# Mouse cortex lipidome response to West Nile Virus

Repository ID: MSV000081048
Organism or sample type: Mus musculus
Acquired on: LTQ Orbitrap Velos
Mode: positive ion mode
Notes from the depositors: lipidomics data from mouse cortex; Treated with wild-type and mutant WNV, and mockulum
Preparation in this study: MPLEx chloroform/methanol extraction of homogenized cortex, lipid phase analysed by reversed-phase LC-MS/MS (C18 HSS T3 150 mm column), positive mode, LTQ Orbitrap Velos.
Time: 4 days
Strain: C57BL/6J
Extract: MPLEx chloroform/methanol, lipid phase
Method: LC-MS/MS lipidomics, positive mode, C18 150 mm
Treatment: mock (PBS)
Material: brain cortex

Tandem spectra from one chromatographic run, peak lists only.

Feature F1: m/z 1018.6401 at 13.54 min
peak_mz	INTENSITY
516.5714	44
531.2156	988
532.3420	1000
548.2789	71
634.5135	35
690.3734	35
691.3976	74
708.4338	38
721.3693	41
754.3555	42
821.9324	64
873.8854	41
877.8513	54
878.4647	37
882.2938	31
883.2767	39
885.3060	42
902.3546	33
936.3876	34
958.5662	48
959.4861	47
961.0105	59
963.8170	36
971.0941	37
1000.5305	54
1003.1123	34

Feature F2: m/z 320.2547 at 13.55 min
peak_mz	INTENSITY
263.0464	209
264.0497	652
320.2548	1000

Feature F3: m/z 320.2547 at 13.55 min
peak_mz	INTENSITY
262.9625	309
263.9868	1000
265.0962	51
292.2983	40

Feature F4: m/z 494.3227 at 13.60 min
peak_mz	INTENSITY
184.0308	815
389.3387	85
420.3621	117
434.0851	41
436.1072	49
438.2520	45
439.0651	98
449.3930	81
475.3340	37
476.4180	1000
477.1187	152
478.2069	45

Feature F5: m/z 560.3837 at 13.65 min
peak_mz	INTENSITY
189.2054	84
191.1365	53
262.8387	177
306.2672	114
321.1819	50
331.3061	107
336.2576	129
361.4457	320
375.2990	65
391.3139	104
396.1249	56
403.2198	231
417.2967	35
424.2376	123
431.1014	84
435.2328	325
441.3027	167
462.4226	194
487.5756	415
495.4867	171
497.3318	52
507.5231	198
515.4930	1000
525.4218	122
541.6592	304
542.4266	112
543.6245	55

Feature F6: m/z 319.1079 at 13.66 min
peak_mz	INTENSITY
263.0114	1000

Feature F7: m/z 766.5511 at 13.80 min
peak_mz	INTENSITY
133.0857	71
247.2049	57
263.0461	42
291.2310	31
319.1089	237
375.1709	1000
431.2329	106

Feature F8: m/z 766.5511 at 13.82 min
peak_mz	INTENSITY
280.1881	41
375.1347	47
431.2017	202
487.2690	1000
749.5074	125

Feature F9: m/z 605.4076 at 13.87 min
peak_mz	INTENSITY
135.0969	36
137.1491	57
173.1219	40
192.1891	33
241.0428	48
247.2619	171
249.2719	156
265.1538	733
277.0808	73
295.2433	52
321.3267	196
325.1781	54
361.1584	150
395.4548	51
432.2278	69
447.2857	71
486.3866	88
491.5441	34
501.1037	37
505.4949	68
513.7206	51
520.6075	72
530.4372	52
531.5474	87
542.3098	105
545.3655	54
546.7196	298
547.3981	1000
549.3387	199
558.5052	32
559.3747	32
560.3983	217
570.7382	45
586.4888	97
587.5875	447
588.5249	126

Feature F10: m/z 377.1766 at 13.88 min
peak_mz	INTENSITY
263.0460	91
264.0494	333
265.0516	433
319.1077	35
320.1120	363
321.1147	1000
377.1772	584

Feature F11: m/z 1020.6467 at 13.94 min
peak_mz	INTENSITY
270.7794	142
431.3922	290
511.1282	300
531.5150	278
532.2063	773
533.4149	1000
534.4199	315
591.3662	617
630.2698	228
658.5040	281
725.3650	369
798.3114	191
820.1936	205
827.4883	247
836.6473	140
880.4436	182
883.7623	152
884.8318	423
891.6045	445
892.6050	458
916.6605	438
918.1748	220
922.2028	340
925.8676	419
932.4529	288
933.8635	646
934.5472	408
935.7662	141
957.5310	662
961.4475	443
974.7748	600
994.3534	457
1000.5394	293
1002.5836	165
1003.5458	823
1006.8625	208

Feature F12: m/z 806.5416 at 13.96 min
peak_mz	INTENSITY
184.0598	286
353.0656	71
420.2635	216
421.0525	68
424.3087	96
470.1062	92
502.1393	84
507.1118	82
509.3033	388
532.3711	92
540.3289	162
575.3611	60
603.2815	135
605.8039	163
608.2107	86
621.6924	439
626.3978	209
661.3799	139
663.6989	210
671.2997	66
690.5565	124
691.4567	72
701.3059	278
708.6882	109
719.5211	880
720.8000	428
721.5688	165
747.8290	273
748.5388	146
761.5563	96
762.2690	84
765.4048	93
774.5320	58
778.4569	95
788.6361	1000
789.6624	53

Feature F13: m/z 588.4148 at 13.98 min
peak_mz	INTENSITY
239.0160	59
245.1096	53
259.2439	76
292.2276	69
308.1691	70
325.1110	53
367.2336	47
384.3957	47
417.2601	79
438.4171	53
466.2740	46
471.2459	55
487.3506	107
488.3605	71
489.2039	93
498.4188	138
504.4376	70
507.2778	48
525.2939	121
527.0115	212
529.2544	49
531.2889	398
532.3188	116
543.3577	498
544.4550	172
546.2374	158
547.2928	71
548.3466	93
550.8492	74
552.6907	107
553.4482	99
556.3820	77
569.7618	189
570.4688	1000
571.4305	714
580.0288	159

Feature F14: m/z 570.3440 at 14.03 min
peak_mz	INTENSITY
104.1069	62
184.0730	1000
185.0766	362
186.0773	191

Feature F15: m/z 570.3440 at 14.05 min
peak_mz	INTENSITY
183.9516	723
184.9506	229
186.0614	98
385.2437	76
550.4405	31
551.3541	257
552.3546	1000
553.4013	47

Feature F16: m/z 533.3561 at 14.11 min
peak_mz	INTENSITY
375.1711	541
376.1745	1000
431.2335	271
432.2372	996
487.2961	44
488.2999	406
533.3570	93

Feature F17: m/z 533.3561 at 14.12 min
peak_mz	INTENSITY
431.2806	63
432.2254	164
487.3479	137
488.2932	1000

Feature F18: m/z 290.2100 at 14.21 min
peak_mz	INTENSITY
112.1501	61
119.0732	55
122.1188	44
137.0444	70
140.1209	36
146.1224	70
147.1441	59
152.1801	38
159.0813	41
174.1221	47
175.1672	56
178.0937	42
180.1536	95
188.2258	41
192.0581	142
194.1885	199
206.2045	53
208.0929	56
234.2065	65
246.2312	53
262.2012	1000
272.1904	343
290.2084	579

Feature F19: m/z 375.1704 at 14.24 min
peak_mz	INTENSITY
263.0463	494
319.1089	1000
375.1713	554

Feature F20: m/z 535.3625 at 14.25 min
peak_mz	INTENSITY
319.1051	42
320.1115	74
321.1150	145
322.1179	109
375.1641	33
376.1740	352
377.1769	982
378.1796	1000
432.2361	41
433.2399	165
434.2423	303
490.2994	60

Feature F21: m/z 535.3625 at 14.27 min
peak_mz	INTENSITY
433.2261	73
434.3056	152
488.4989	32
489.3057	192
490.2932	1000
535.3677	33

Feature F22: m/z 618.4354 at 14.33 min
peak_mz	INTENSITY
132.0794	34
287.1126	47
291.3018	54
364.0258	53
437.3972	73
438.3034	40
447.3425	98
492.2880	37
533.3918	42
547.3738	42
555.3842	33
559.3765	320
573.4010	1000
582.7205	60
600.3621	102
601.3302	46

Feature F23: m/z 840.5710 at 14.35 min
peak_mz	INTENSITY
207.9918	73
526.3869	31
574.2771	31
649.1896	34
655.6431	1000
742.7416	206
753.5013	161
784.9741	35
795.5978	88
803.5403	36
822.4814	89
823.5009	42

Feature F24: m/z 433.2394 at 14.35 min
peak_mz	INTENSITY
98.9840	1000
208.9524	258
210.9495	312
212.9462	41
244.9964	58
320.9179	62
322.9151	48
376.1729	35
377.0895	55
377.1772	123

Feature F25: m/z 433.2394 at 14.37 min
peak_mz	INTENSITY
320.8799	208
322.8728	167
376.1278	214
377.1559	1000
415.2517	35

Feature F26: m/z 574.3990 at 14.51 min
peak_mz	INTENSITY
221.1458	35
291.2226	34
296.2979	33
297.2614	30
389.2340	837
403.3239	112
433.3234	75
487.3268	311
511.2177	35
515.3932	63
516.2941	51
529.3276	1000
538.3859	34
539.4957	43
556.2573	308
557.5203	89

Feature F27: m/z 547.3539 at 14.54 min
peak_mz	INTENSITY
104.1068	36
133.0864	31
184.0728	1000
185.0764	513
186.0773	496
187.0805	102

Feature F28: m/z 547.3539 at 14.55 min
peak_mz	INTENSITY
183.9663	334
184.9737	172
186.0160	291
187.1825	75
266.2065	32
426.2352	53
484.6740	85
487.3059	58
488.2809	41
505.2366	136
527.4677	60
529.4230	1000
530.4365	260

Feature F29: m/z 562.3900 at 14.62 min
peak_mz	INTENSITY
147.1874	292
223.8601	104
297.0903	76
307.3335	89
311.2460	51
341.3369	168
355.2179	81
356.2573	137
362.2854	424
386.2956	80
390.1717	334
419.2041	121
421.2372	83
426.2923	182
446.0213	219
453.4647	158
464.2421	198
471.1455	59
476.9183	83
478.4963	114
486.5361	273
487.4470	400
490.4158	50
499.4469	466
502.1461	89
503.2842	68
504.5476	84
505.2445	198
516.3526	121
517.4418	545
519.2776	76
526.3884	50
527.8238	109
544.3671	1000
545.2938	124
558.2664	279

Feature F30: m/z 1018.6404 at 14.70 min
peak_mz	INTENSITY
351.0755	82
469.3630	262
487.2994	82
494.4896	378
509.0667	244
516.3643	476
531.2681	1000
532.2984	663
570.4091	132
597.2687	78
622.4965	119
634.2290	53
646.9398	70
688.5989	90
711.7161	347
833.3796	556
864.5992	174
883.5310	125
888.6780	312
906.1843	233
912.7404	134
917.5510	187
921.6948	239
931.3638	300
946.3584	124
957.4061	215
958.3695	253
969.8759	131
971.8488	63
986.5123	189
1001.6161	711
1018.6327	542

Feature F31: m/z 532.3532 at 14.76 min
peak_mz	INTENSITY
319.1082	42
375.1709	1000
431.2335	812
487.2960	297
532.3529	51

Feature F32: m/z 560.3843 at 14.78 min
peak_mz	INTENSITY
184.1808	44
247.2176	66
264.1473	39
273.3413	38
297.2381	51
325.3262	49
347.3229	31
377.2686	53
397.3208	84
419.3696	159
435.4721	1000
450.3003	45
461.5644	71
462.2086	78
463.5234	70
478.4205	52
480.0252	54
494.5155	56
497.4280	88
502.3219	127
513.4822	101
514.2484	57
515.3688	579
516.9306	37
525.5955	60
538.8399	98
542.7678	324
543.4022	131

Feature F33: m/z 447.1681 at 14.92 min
peak_mz	INTENSITY
161.0358	743
179.0463	299
241.0616	45
259.0125	153
335.0434	677
391.1059	1000
447.1685	431

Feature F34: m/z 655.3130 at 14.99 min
peak_mz	INTENSITY
181.0255	81
283.1087	99
313.1192	280
369.1814	447
487.1266	113
543.1891	1000
570.2550	131
599.2519	957
655.3140	314

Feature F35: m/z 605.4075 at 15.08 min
peak_mz	INTENSITY
135.0545	35
137.1710	47
151.1375	34
161.1216	41
247.2831	130
265.2283	370
267.2561	257
273.0989	30
277.2158	38
294.2433	30
311.1414	36
319.9224	57
321.2888	94
325.0631	43
326.2473	63
416.4921	54
429.4188	30
442.2824	35
454.0147	39
488.3340	31
505.4901	51
507.5068	34
516.8428	85
531.6101	93
534.7228	36
535.5359	39
542.7803	50
544.0537	274
545.2057	111
546.2971	251
547.4567	1000
552.4260	87
560.3790	37
569.9807	73
587.4689	406
588.2994	157

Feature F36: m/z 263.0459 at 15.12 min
peak_mz	INTENSITY
95.0917	36
109.1372	33
121.1634	32
123.1136	112
127.0868	32
135.0771	51
137.1671	61
149.1253	66
151.1343	33
161.1813	54
163.1010	84
165.2054	38
177.1835	50
203.1944	38
205.1886	52
245.2686	1000

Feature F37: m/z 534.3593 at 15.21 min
peak_mz	INTENSITY
320.1111	40
375.1709	180
376.1741	792
377.1768	1000
431.2258	46
432.2363	368
433.2397	871
489.3023	350
534.3589	55

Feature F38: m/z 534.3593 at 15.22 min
peak_mz	INTENSITY
432.2333	87
433.2457	184
488.2920	186
489.2843	1000

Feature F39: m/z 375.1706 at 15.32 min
peak_mz	INTENSITY
263.0463	479
319.1088	1000
375.1713	536

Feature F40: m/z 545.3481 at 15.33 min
peak_mz	INTENSITY
104.1069	535
105.1100	171
121.0653	40
124.9997	35
133.0854	83
146.8261	32
167.9795	186
184.0729	1000
185.0766	283
185.9898	56
186.0774	219
259.1932	39
347.9535	33
375.1647	56
431.2325	71
439.2214	37
485.2030	90
508.8262	34
528.3400	77
